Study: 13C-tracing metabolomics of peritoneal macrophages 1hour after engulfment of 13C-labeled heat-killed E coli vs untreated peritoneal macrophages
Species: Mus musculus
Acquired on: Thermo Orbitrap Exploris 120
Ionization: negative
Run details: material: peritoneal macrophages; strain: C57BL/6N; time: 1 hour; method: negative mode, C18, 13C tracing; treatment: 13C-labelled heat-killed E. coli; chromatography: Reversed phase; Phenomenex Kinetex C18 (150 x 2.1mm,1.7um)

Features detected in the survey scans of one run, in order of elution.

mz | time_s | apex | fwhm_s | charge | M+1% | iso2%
413.197 | 129 | 2.5e5 | 2 | - | - | -
547.386 | 129 | 1.1e5 | 2 | - | - | -
366.164 | 129 | 5.5e5 | 13 | - | - | -
839.486 | 129 | 5.3e5 | 1 | - | - | -
320.902 | 129 | 4.9e5 | 1 | - | - | -
842.591 | 129 | 3.6e5 | 10 | - | - | -
417.286 | 129 | 2.7e5 | 1 | - | - | -
308.198 | 129 | 2.5e5 | 11 | - | - | -
418.271 | 129 | 2.0e5 | 6 | - | - | -
466.310 | 129 | 2.0e5 | 1 | - | - | -
147.959 | 129 | 2.0e5 | 24 | - | - | -
654.360 | 129 | 1.9e5 | 11 | - | - | -
181.160 | 129 | 1.8e5 | 2 | - | - | -
353.206 | 129 | 1.7e5 | 14 | - | - | -
217.108 | 129 | 1.5e5 | 3 | - | - | -
768.554 | 129 | 1.4e5 | 4 | - | - | -
318.905 | 130 | 9.0e5 | 1 | - | - | -
486.898 | 130 | 6.7e5 | 1 | - | - | -
316.908 | 130 | 6.6e5 | 2 | - | - | -
492.889 | 130 | 5.3e5 | 2 | - | - | -
343.268 | 130 | 5.1e5 | 16 | - | - | -
280.931 | 130 | 4.4e5 | 1 | - | - | -
323.223 | 130 | 4.3e5 | 2 | - | - | -
474.879 | 130 | 4.3e5 | 1 | - | - | -
476.876 | 130 | 3.9e5 | 1 | - | - | -
472.882 | 130 | 3.4e5 | 1 | - | - | -
434.865 | 130 | 3.0e5 | 1 | - | - | -
408.269 | 130 | 2.9e5 | 3 | - | - | -
425.291 | 130 | 2.5e5 | 9 | - | - | -
457.211 | 130 | 2.4e5 | 12 | - | - | -
491.870 | 130 | 2.1e5 | 1 | - | - | -
271.119 | 130 | 1.9e5 | 5 | - | - | -
307.205 | 130 | 1.8e5 | 4 | - | - | -
439.256 | 130 | 1.8e5 | 11 | - | - | -
343.249 | 130 | 6.4e5 | 2 | - | - | -
596.526 | 130 | 5.4e5 | 11 | 1 | 57 | -
524.278 | 130 | 3.7e5 | 2 | - | - | -
282.928 | 130 | 3.0e5 | 1 | - | - | -
345.283 | 130 | 2.3e5 | 13 | - | - | -
593.390 | 130 | 2.2e5 | 2 | - | - | -
804.613 | 130 | 1.9e5 | 3 | - | - | -
85.029 | 130 | 1.5e5 | 3 | - | - | -
815.487 | 130 | 6.3e5 | 1 | 1 | 48 | -
378.250 | 130 | 5.2e5 | 2 | - | - | -
368.219 | 130 | 4.9e5 | 8 | - | - | -
459.327 | 130 | 2.7e5 | 8 | - | - | -
503.163 | 130 | 2.3e5 | 8 | - | - | -
375.309 | 130 | 2.0e5 | 5 | - | - | -
368.265 | 130 | 1.8e5 | 2 | - | - | -
420.153 | 130 | 1.8e5 | 1 | - | - | -
173.082 | 130 | 1.7e5 | 13 | - | - | -
572.481 | 130 | 1.6e5 | 6 | - | - | -
397.296 | 130 | 1.3e5 | 3 | - | - | -
604.462 | 131 | 1.0e6 | 1 | 1 | 50 | -
346.260 | 131 | 5.7e5 | 1 | - | - | -
347.262 | 131 | 3.7e5 | 18 | - | - | -
339.179 | 131 | 2.7e5 | 1 | - | - | -
373.259 | 131 | 2.3e5 | 3 | - | - | -
623.347 | 131 | 2.3e5 | 1 | - | - | -
757.572 | 131 | 2.2e5 | 9 | - | - | -
273.207 | 131 | 2.1e5 | 3 | - | - | -
312.823 | 131 | 1.8e5 | 2 | - | - | -
219.088 | 131 | 1.6e5 | 9 | - | - | -
389.182 | 131 | 1.4e5 | 2 | - | - | -
83.050 | 131 | 8.6e5 | 2 | - | - | -
127.040 | 131 | 5.8e5 | 3 | - | - | -
385.260 | 131 | 4.1e5 | 5 | - | - | -
406.307 | 131 | 3.1e5 | 9 | - | - | -
485.312 | 131 | 2.6e5 | 3 | - | - | -
298.047 | 131 | 2.6e5 | 1 | - | - | -
65.275 | 131 | 2.6e5 | 1 | - | - | -
353.163 | 131 | 1.8e5 | 1 | - | - | -
385.296 | 131 | 1.6e5 | 5 | - | - | -
871.523 | 131 | 7.5e5 | 1 | 1 | 52 | -
194.176 | 131 | 4.5e5 | 2 | - | - | -
192.169 | 131 | 2.0e5 | 1 | - | - | -
160.038 | 131 | 1.6e5 | 11 | - | - | -
392.284 | 131 | 1.6e5 | 2 | - | - | -
433.262 | 131 | 1.4e5 | 2 | - | - | -
183.139 | 131 | 6.0e5 | 2 | - | - | -
611.384 | 131 | 5.1e5 | 14 | 1 | 39 | -
788.524 | 131 | 3.3e5 | 10 | - | - | -
363.185 | 131 | 2.7e5 | 9 | - | - | -
427.306 | 131 | 2.5e5 | 8 | - | - | -
843.594 | 131 | 2.0e5 | 14 | - | - | -
407.283 | 131 | 2.0e5 | 5 | - | - | -
599.502 | 131 | 1.8e5 | 4 | - | - | -
359.244 | 131 | 1.8e5 | 2 | - | - | -
867.595 | 131 | 1.6e5 | 4 | - | - | -
419.229 | 131 | 1.5e5 | 3 | - | - | -
369.228 | 131 | 1.2e5 | 2 | - | - | -
535.413 | 132 | 7.5e5 | 11 | - | - | -
611.402 | 132 | 7.4e5 | 8 | - | - | -
611.037 | 132 | 5.5e5 | 1 | - | - | -
536.406 | 132 | 3.7e5 | 6 | - | - | -
687.579 | 132 | 3.4e5 | 15 | - | - | -
481.302 | 132 | 2.5e5 | 11 | - | - | -
779.590 | 132 | 2.4e5 | 6 | - | - | -
466.310 | 132 | 2.3e5 | 8 | - | - | -
539.326 | 132 | 2.2e5 | 9 | - | - | -
283.155 | 132 | 1.7e5 | 1 | - | - | -
404.293 | 132 | 6.6e5 | 13 | - | - | -
387.294 | 132 | 4.8e5 | 5 | - | - | -
653.358 | 132 | 3.8e5 | 6 | - | - | -
353.270 | 132 | 3.4e5 | 2 | - | - | -
325.311 | 132 | 1.9e5 | 1 | - | - | -
269.249 | 132 | 1.8e5 | 2 | - | - | -
359.280 | 132 | 1.7e5 | 1 | - | - | -
847.523 | 132 | 7.4e5 | 1 | 1 | 42 | -
389.331 | 132 | 5.9e5 | 11 | - | - | -
645.531 | 132 | 5.5e5 | 2 | - | - | -
227.202 | 132 | 5.2e5 | 10 | - | - | -
352.202 | 132 | 5.2e5 | 8 | - | - | -
421.299 | 132 | 4.6e5 | 12 | - | - | -
389.335 | 132 | 3.6e5 | 5 | - | - | -
534.354 | 132 | 2.9e5 | 13 | - | - | -
441.286 | 132 | 2.8e5 | 11 | - | - | -
579.357 | 132 | 2.7e5 | 9 | - | - | -
579.412 | 132 | 2.6e5 | 1 | - | - | -
137.892 | 132 | 2.0e5 | 5 | - | - | -
411.275 | 132 | 1.8e5 | 3 | - | - | -
285.244 | 132 | 1.7e5 | 2 | - | - | -
413.327 | 132 | 1.5e5 | 2 | - | - | -
313.181 | 132 | 5.6e5 | 1 | - | - | -
302.234 | 132 | 3.5e5 | 1 | - | - | -
616.462 | 132 | 3.2e5 | 2 | - | - | -
339.236 | 132 | 3.2e5 | 15 | - | - | -
253.142 | 132 | 3.1e5 | 1 | - | - | -
612.404 | 133 | 3.3e5 | 6 | - | - | -
363.203 | 133 | 1.9e5 | 2 | - | - | -
593.390 | 133 | 1.7e5 | 2 | - | - | -
510.263 | 133 | 1.7e5 | 5 | - | - | -
641.572 | 133 | 1.5e5 | 5 | - | - | -
357.192 | 133 | 1.4e5 | 2 | - | - | -
574.451 | 133 | 5.9e5 | 2 | 1 | 37 | -
381.195 | 133 | 3.3e5 | 12 | - | - | -
547.422 | 133 | 3.2e5 | 6 | - | - | -
369.301 | 133 | 3.1e5 | 2 | - | - | -
557.333 | 133 | 2.3e5 | 1 | - | - | -
435.260 | 133 | 2.2e5 | 5 | - | - | -
439.306 | 133 | 1.6e5 | 3 | - | - | -
345.155 | 133 | 1.5e5 | 1 | - | - | -
285.134 | 133 | 1.4e5 | 3 | - | - | -
91.305 | 133 | 1.3e5 | 6 | - | - | -
702.597 | 133 | 9.5e5 | 14 | - | - | -
135.895 | 133 | 6.5e5 | 9 | - | - | -
343.228 | 133 | 3.2e5 | 3 | - | - | -
223.028 | 133 | 2.8e5 | 1 | - | - | -
337.239 | 133 | 2.5e5 | 5 | - | - | -
472.258 | 133 | 1.8e5 | 4 | - | - | -
483.333 | 133 | 1.7e5 | 8 | - | - | -
98.025 | 133 | 1.7e5 | 3 | - | - | -
97.579 | 133 | 1.6e5 | 16 | - | - | -
535.403 | 134 | 7.0e5 | 8 | - | - | -
509.261 | 134 | 4.8e5 | 6 | - | - | -
161.914 | 134 | 4.0e5 | 7 | - | - | -
403.325 | 134 | 2.6e5 | 16 | - | - | -
561.438 | 134 | 2.1e5 | 10 | - | - | -
257.140 | 134 | 1.8e5 | 8 | - | - | -
97.328 | 134 | 7.4e5 | 10 | - | - | -
283.228 | 134 | 7.3e5 | 2 | - | - | -
90.946 | 134 | 6.0e5 | 1 | - | - | -
253.217 | 134 | 3.7e5 | 4 | - | - | -
618.485 | 134 | 3.5e5 | 8 | - | - | -
405.286 | 134 | 3.1e5 | 8 | - | - | -
132.900 | 134 | 2.7e5 | 9 | - | - | -
314.242 | 134 | 2.5e5 | 4 | - | - | -
357.265 | 134 | 2.5e5 | 10 | - | - | -
840.576 | 134 | 2.0e5 | 3 | - | - | -
147.959 | 134 | 1.7e5 | 2 | - | - | -
847.626 | 134 | 1.6e5 | 2 | - | - | -
372.294 | 134 | 1.5e5 | 2 | - | - | -
594.376 | 134 | 5.4e5 | 8 | - | - | -
759.579 | 134 | 4.4e5 | 16 | - | - | -
339.254 | 134 | 3.6e5 | 5 | - | - | -
239.165 | 134 | 2.9e5 | 4 | - | - | -
287.223 | 134 | 2.6e5 | 3 | - | - | -
229.108 | 134 | 2.5e5 | 5 | - | - | -
422.302 | 134 | 2.2e5 | 2 | - | - | -
586.531 | 134 | 1.8e5 | 6 | - | - | -
804.613 | 134 | 1.6e5 | 3 | - | - | -
173.082 | 134 | 1.5e5 | 3 | - | - | -
873.538 | 134 | 7.5e5 | 2 | 1 | 54 | -
96.392 | 134 | 4.5e5 | 1 | - | - | -
703.600 | 134 | 3.6e5 | 8 | - | - | -
748.569 | 134 | 2.0e5 | 4 | - | - | -
213.113 | 134 | 1.9e5 | 3 | - | - | -
501.398 | 134 | 1.7e5 | 5 | - | - | -
614.358 | 135 | 6.7e5 | 22 | 1 | 38 | -
362.282 | 135 | 5.9e5 | 12 | - | - | -
241.217 | 135 | 3.6e5 | 23 | - | - | -
551.363 | 135 | 2.7e5 | 12 | - | - | -
424.273 | 135 | 2.4e5 | 5 | - | - | -
330.292 | 135 | 2.4e5 | 7 | - | - | -
438.253 | 135 | 2.0e5 | 6 | - | - | -
814.560 | 135 | 2.0e5 | 9 | - | - | -
680.478 | 135 | 1.9e5 | 4 | - | - | -
572.482 | 135 | 1.9e5 | 2 | - | - | -
475.382 | 135 | 1.6e5 | 2 | - | - | -
632.493 | 135 | 9.7e5 | 1 | 1 | 31 | -
